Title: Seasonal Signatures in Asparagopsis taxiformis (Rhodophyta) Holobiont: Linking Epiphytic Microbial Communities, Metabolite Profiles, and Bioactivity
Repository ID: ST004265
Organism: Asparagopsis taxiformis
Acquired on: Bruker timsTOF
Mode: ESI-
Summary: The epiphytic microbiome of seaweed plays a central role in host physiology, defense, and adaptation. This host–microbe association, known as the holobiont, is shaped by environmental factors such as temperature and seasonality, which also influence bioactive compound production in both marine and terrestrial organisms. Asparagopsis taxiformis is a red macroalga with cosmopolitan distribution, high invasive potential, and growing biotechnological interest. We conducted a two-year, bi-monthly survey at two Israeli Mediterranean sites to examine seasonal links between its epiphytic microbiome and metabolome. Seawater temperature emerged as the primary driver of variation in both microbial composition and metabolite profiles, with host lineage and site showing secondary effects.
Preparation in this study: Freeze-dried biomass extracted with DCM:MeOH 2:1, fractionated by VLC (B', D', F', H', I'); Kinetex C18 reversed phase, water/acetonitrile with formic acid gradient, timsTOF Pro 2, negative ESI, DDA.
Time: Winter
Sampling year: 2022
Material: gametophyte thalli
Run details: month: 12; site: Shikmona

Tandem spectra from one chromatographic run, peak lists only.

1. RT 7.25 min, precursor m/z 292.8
m/z 208.9: 523; 220.1: 1000; 221.2: 761

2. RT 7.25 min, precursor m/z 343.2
m/z 343.2: 1000

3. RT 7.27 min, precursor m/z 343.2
m/z 343.2: 1000

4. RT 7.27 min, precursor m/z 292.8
m/z 221.2: 1000; 236.1: 732

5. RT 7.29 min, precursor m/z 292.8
m/z 236.1: 1000

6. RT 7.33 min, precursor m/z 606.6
m/z 123.0: 1000

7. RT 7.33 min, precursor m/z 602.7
m/z 126.9: 1000; 252.8: 609

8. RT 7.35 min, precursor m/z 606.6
m/z 126.9: 1000

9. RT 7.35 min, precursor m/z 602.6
m/z 126.9: 1000; 357.8: 367

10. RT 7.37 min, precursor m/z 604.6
m/z 126.9: 1000; 160.8: 476; 367.2: 390

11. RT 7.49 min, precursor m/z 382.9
m/z 172.8: 1000

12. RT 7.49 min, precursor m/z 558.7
m/z 160.8: 1000

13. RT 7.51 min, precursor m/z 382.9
m/z 211.1: 955; 366.2: 1000

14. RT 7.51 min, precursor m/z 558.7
m/z 160.8: 1000

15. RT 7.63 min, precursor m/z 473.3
m/z 473.3: 1000

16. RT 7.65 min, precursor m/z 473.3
m/z 473.3: 1000

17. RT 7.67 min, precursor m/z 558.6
m/z 126.9: 639; 160.8: 606; 238.7: 639; 238.8: 1000

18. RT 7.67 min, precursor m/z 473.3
m/z 473.3: 1000

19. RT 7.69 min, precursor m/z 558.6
m/z 158.8: 716; 160.8: 1000; 238.8: 622; 240.8: 959

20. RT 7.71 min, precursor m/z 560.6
m/z 126.9: 971; 238.8: 812; 240.7: 841; 240.8: 1000

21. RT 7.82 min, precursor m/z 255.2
m/z 255.2: 1000

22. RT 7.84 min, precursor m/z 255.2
m/z 255.2: 1000

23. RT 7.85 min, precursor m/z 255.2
m/z 255.2: 1000

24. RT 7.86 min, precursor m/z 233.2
m/z 160.2: 72; 233.2: 1000

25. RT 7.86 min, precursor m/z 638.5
m/z 126.9: 1000

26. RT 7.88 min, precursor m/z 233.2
m/z 154.9: 59; 232.9: 59; 233.2: 1000

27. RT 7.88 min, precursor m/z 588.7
m/z 126.9: 881; 193.2: 1000; 260.9: 976

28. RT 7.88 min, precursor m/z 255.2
m/z 255.2: 1000

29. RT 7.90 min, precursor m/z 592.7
m/z 126.9: 1000

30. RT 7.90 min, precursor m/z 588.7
m/z 255.2: 1000

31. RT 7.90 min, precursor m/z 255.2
m/z 155.0: 66; 255.2: 1000

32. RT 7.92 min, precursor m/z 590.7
m/z 269.0: 1000

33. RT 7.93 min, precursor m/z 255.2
m/z 255.2: 1000

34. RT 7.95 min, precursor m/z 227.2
m/z 188.9: 120; 227.2: 1000

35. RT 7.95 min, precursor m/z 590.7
m/z 252.9: 1000; 418.0: 974

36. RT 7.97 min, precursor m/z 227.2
m/z 188.9: 127; 227.2: 1000

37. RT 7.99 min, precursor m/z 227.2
m/z 227.2: 1000

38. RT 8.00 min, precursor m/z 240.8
m/z 182.9: 1000

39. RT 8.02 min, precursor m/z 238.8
m/z 221.1: 1000; 222.1: 875

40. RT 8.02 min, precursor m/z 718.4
m/z 126.9: 1000; 158.0: 93; 158.8: 119; 160.8: 148; 312.3: 98; 652.5: 134

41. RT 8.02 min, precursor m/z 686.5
m/z 126.9: 1000; 286.7: 50

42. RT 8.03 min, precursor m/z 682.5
m/z 126.9: 1000; 284.7: 68; 286.7: 40

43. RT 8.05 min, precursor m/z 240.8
m/z 222.1: 1000

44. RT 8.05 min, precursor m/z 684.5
m/z 126.9: 1000; 284.7: 57; 286.7: 61

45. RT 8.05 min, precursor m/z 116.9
m/z 116.9: 1000

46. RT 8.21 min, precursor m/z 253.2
m/z 253.2: 1000

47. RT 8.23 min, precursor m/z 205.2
m/z 189.1: 30; 205.2: 1000

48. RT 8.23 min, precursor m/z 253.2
m/z 253.2: 1000

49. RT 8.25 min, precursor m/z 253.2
m/z 253.2: 1000

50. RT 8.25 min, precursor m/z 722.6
m/z 126.9: 178; 158.8: 560; 160.8: 1000; 162.8: 370; 236.8: 202; 238.8: 647; 240.8: 798; 242.7: 129; 286.9: 100

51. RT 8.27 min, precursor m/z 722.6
m/z 126.9: 285; 144.8: 112; 158.8: 427; 160.8: 1000; 162.8: 188; 180.8: 102; 236.8: 147; 238.8: 743; 240.8: 675; 242.8: 132

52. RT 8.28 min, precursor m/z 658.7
m/z 126.9: 1000; 292.8: 214

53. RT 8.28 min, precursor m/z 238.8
m/z 221.1: 1000; 239.1: 556

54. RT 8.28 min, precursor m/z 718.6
m/z 126.9: 1000; 158.8: 560; 160.8: 508; 236.8: 235; 238.8: 566

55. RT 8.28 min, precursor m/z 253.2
m/z 253.2: 1000

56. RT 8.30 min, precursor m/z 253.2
m/z 253.2: 1000

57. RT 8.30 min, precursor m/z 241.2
m/z 241.2: 1000

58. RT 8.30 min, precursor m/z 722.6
m/z 126.9: 510; 158.8: 447; 160.8: 1000; 162.8: 495; 238.8: 505; 240.8: 480; 242.8: 209

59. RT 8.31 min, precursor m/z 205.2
m/z 189.1: 20; 205.2: 1000

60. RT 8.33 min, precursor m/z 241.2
m/z 241.2: 1000

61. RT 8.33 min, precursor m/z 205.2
m/z 189.1: 52; 205.2: 1000

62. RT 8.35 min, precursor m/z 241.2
m/z 174.8: 186; 241.2: 1000

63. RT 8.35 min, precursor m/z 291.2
m/z 291.2: 1000

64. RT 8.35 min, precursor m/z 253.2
m/z 221.8: 65; 253.2: 1000

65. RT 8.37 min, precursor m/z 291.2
m/z 291.2: 1000

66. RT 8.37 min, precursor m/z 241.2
m/z 241.2: 1000

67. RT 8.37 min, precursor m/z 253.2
m/z 253.2: 95; 253.2: 1000

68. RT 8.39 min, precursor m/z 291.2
m/z 236.9: 245; 291.2: 1000

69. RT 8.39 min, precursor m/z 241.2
m/z 241.2: 1000

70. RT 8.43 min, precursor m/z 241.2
m/z 241.2: 1000

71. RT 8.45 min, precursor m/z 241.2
m/z 238.2: 48; 241.2: 1000

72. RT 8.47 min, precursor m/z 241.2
m/z 223.1: 49; 241.2: 1000

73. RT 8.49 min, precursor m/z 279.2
m/z 279.2: 153; 279.2: 1000

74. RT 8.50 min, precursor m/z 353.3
m/z 335.3: 112; 353.3: 1000

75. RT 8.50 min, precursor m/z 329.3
m/z 311.3: 61; 313.3: 57; 329.2: 44; 329.3: 1000

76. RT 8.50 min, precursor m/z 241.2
m/z 241.2: 1000

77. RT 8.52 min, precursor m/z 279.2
m/z 248.4: 67; 279.2: 1000

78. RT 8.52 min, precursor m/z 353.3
m/z 353.3: 1000

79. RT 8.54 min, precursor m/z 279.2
m/z 136.9: 57; 279.2: 1000

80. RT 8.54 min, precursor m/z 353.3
m/z 335.3: 304; 353.3: 1000

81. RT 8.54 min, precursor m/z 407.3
m/z 389.3: 1000; 390.3: 412; 407.3: 319

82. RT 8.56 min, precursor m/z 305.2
m/z 172.8: 212; 219.1: 922; 220.1: 229; 289.2: 1000; 290.2: 369; 305.2: 503

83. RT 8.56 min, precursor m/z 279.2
m/z 261.2: 106; 279.2: 1000

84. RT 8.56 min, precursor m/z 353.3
m/z 335.3: 97; 353.3: 1000

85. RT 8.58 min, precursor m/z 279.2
m/z 279.2: 1000

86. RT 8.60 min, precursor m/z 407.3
m/z 389.3: 1000; 390.3: 383; 407.3: 226

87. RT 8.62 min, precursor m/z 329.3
m/z 311.3: 128; 313.2: 43; 313.3: 56; 329.3: 1000

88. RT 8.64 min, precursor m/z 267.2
m/z 267.2: 1000

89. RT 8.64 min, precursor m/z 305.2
m/z 219.1: 1000; 289.2: 459; 290.2: 104; 305.2: 288

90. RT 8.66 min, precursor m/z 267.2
m/z 267.2: 1000

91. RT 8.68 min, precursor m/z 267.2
m/z 267.2: 1000

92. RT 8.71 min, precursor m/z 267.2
m/z 267.2: 1000

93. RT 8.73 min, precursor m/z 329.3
m/z 236.1: 36; 311.3: 96; 313.3: 98; 329.3: 1000

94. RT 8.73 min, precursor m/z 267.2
m/z 181.6: 246; 267.2: 1000

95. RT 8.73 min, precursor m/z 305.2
m/z 145.1: 115; 219.1: 1000; 220.1: 89; 238.1: 89; 289.2: 949; 289.5: 126; 290.2: 203; 305.2: 315

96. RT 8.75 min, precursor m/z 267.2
m/z 267.2: 1000

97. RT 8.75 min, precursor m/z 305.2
m/z 143.9: 103; 219.1: 1000; 220.1: 214; 289.2: 788; 305.2: 571

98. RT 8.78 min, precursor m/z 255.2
m/z 255.2: 1000

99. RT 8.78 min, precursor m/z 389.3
m/z 368.1: 1000

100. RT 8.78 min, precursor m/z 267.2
m/z 267.2: 1000

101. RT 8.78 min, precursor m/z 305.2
m/z 219.1: 1000; 220.1: 224; 287.2: 110; 289.2: 936; 290.2: 314; 305.2: 820

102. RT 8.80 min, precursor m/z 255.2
m/z 173.0: 211; 255.2: 1000

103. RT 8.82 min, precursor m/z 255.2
m/z 255.2: 1000

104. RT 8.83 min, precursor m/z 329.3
m/z 311.3: 157; 312.3: 54; 313.3: 127; 329.2: 37; 329.3: 1000

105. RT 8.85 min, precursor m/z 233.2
m/z 177.8: 168; 233.2: 1000

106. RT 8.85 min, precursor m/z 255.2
m/z 255.2: 1000

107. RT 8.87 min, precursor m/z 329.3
m/z 271.2: 25; 293.2: 27; 311.3: 64; 313.3: 61; 314.3: 25; 329.3: 1000

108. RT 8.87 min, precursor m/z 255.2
m/z 255.2: 1000

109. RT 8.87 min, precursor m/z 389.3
m/z 330.3: 1000

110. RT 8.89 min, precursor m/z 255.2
m/z 114.9: 34; 255.2: 1000

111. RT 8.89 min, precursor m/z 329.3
m/z 311.3: 106; 312.3: 27; 313.3: 90; 329.3: 1000

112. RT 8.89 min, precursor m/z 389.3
m/z 329.3: 1000

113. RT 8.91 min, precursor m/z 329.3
m/z 311.3: 79; 312.3: 23; 313.3: 52; 329.3: 1000

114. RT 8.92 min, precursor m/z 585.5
m/z 255.2: 1000; 256.2: 133

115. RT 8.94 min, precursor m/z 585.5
m/z 255.2: 1000; 256.2: 132

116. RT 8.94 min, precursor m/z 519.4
m/z 473.4: 1000

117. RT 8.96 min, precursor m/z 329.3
m/z 311.3: 132; 312.3: 39; 313.3: 73; 314.3: 28; 329.3: 1000

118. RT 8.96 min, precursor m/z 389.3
m/z 329.3: 1000; 330.3: 854
